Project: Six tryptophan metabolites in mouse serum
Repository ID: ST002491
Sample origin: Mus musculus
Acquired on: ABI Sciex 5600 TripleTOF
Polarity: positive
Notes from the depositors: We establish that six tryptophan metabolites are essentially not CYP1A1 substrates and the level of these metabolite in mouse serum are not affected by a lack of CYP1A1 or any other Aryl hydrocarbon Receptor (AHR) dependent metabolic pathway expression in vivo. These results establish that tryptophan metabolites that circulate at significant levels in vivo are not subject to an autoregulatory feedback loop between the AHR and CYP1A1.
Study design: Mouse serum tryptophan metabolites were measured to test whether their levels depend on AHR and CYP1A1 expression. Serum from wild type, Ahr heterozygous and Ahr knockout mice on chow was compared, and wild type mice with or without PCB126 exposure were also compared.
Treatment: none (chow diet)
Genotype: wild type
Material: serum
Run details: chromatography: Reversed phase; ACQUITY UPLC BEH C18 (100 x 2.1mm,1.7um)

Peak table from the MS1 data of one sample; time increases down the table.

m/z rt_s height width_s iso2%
255.1563 536 7.9e2 18 -
355.1713 536 5.5e2 18 -
699.4119 536 3.4e2 13 -
293.1357 539 7.3e2 28 -
287.6118 547 1.2e3 34 -
581.3497 547 9.7e2 18 -
807.4138 547 7.7e2 31 -
287.1132 547 4.4e2 23 -
558.2446 547 4.0e2 21 -
566.2384 547 3.2e2 16 -
419.2599 547 2.5e2 18 -
253.1409 549 8.0e2 28 -
613.2453 549 5.4e2 34 -
269.6378 549 4.2e2 10 -
559.3642 549 3.1e2 10 -
276.1044 552 1.3e3 31 -
277.6059 552 5.9e2 21 -
512.2681 552 5.2e2 13 -
241.1426 552 5.1e2 16 -
355.1711 552 5.1e2 26 -
515.2877 552 4.6e2 10 -
309.1280 552 2.7e2 13 -
155.0023 552 1.8e2 31 -
982.7949 554 1.2e3 16 -
286.6127 554 1.0e3 18 -
276.6057 554 1.0e3 26 -
625.3762 554 9.3e2 18 -
983.2917 554 6.3e2 10 -
502.2595 554 6.1e2 16 -
507.2329 554 5.0e2 26 -
285.6123 554 4.9e2 28 -
425.1784 554 3.1e2 13 -
524.7427 557 1.7e3 28 -
561.2673 557 1.4e3 31 -
327.1404 557 1.2e3 18 -
873.8141 557 1.1e3 16 -
267.0984 557 1.1e3 31 -
574.2161 557 8.3e2 10 -
827.8578 557 7.9e2 28 -
487.6491 557 6.9e2 28 -
518.2224 557 3.8e2 13 -
497.7304 557 2.8e2 16 -
803.9052 560 2.1e3 21 -
545.7240 560 2.1e3 18 -
559.3407 560 1.5e3 13 -
520.2697 560 1.5e3 26 -
792.9188 560 1.5e3 13 -
298.1411 560 1.4e3 18 -
533.7503 560 1.4e3 18 -
516.2415 560 1.4e3 16 -
504.7639 560 1.3e3 13 -
308.1229 560 1.2e3 21 -
822.3790 560 1.2e3 23 -
819.3786 560 1.1e3 16 -
564.9126 560 1.1e3 18 -
544.7664 560 1.0e3 13 -
829.8613 560 1.0e3 21 -
515.7365 560 9.9e2 21 -
546.7884 560 9.5e2 13 -
337.2521 560 9.1e2 31 -
569.7149 560 7.8e2 21 -
325.1618 560 7.5e2 26 -
451.2685 560 7.5e2 21 -
549.2701 560 7.3e2 13 -
561.7300 560 6.8e2 23 -
825.8866 560 6.8e2 23 -
391.2842 560 5.9e2 26 -
808.9171 560 5.9e2 18 -
598.2092 560 4.6e2 28 -
290.6528 560 4.5e2 13 -
338.2569 560 4.2e2 23 -
526.5153 560 3.9e2 26 -
565.7389 560 3.7e2 23 -
273.1708 562 2.1e3 10 -
535.2700 562 2.1e3 18 -
553.7445 562 1.9e3 18 -
296.6174 562 1.8e3 23 -
806.9125 562 1.5e3 10 -
527.2876 562 1.4e3 21 -
277.6260 562 1.3e3 16 -
355.2623 562 1.3e3 21 -
542.2618 562 1.2e3 13 -
584.0735 562 1.2e3 21 -
522.8940 562 1.2e3 23 -
528.2813 562 1.2e3 18 -
297.1661 562 1.1e3 28 -
607.4397 562 1.1e3 16 -
818.4070 562 1.1e3 31 -
496.7090 562 1.0e3 16 -
255.1592 562 8.2e2 13 -
567.2066 562 7.5e2 23 -
391.2807 562 6.5e2 52 -
288.1119 562 5.9e2 36 -
552.2060 562 5.8e2 18 -
610.2326 562 5.6e2 23 -
285.1076 562 5.2e2 16 -
499.7584 562 4.7e2 16 -
546.2595 565 1.3e3 13 -
556.2484 565 1.2e3 23 -
799.4001 565 1.2e3 28 -
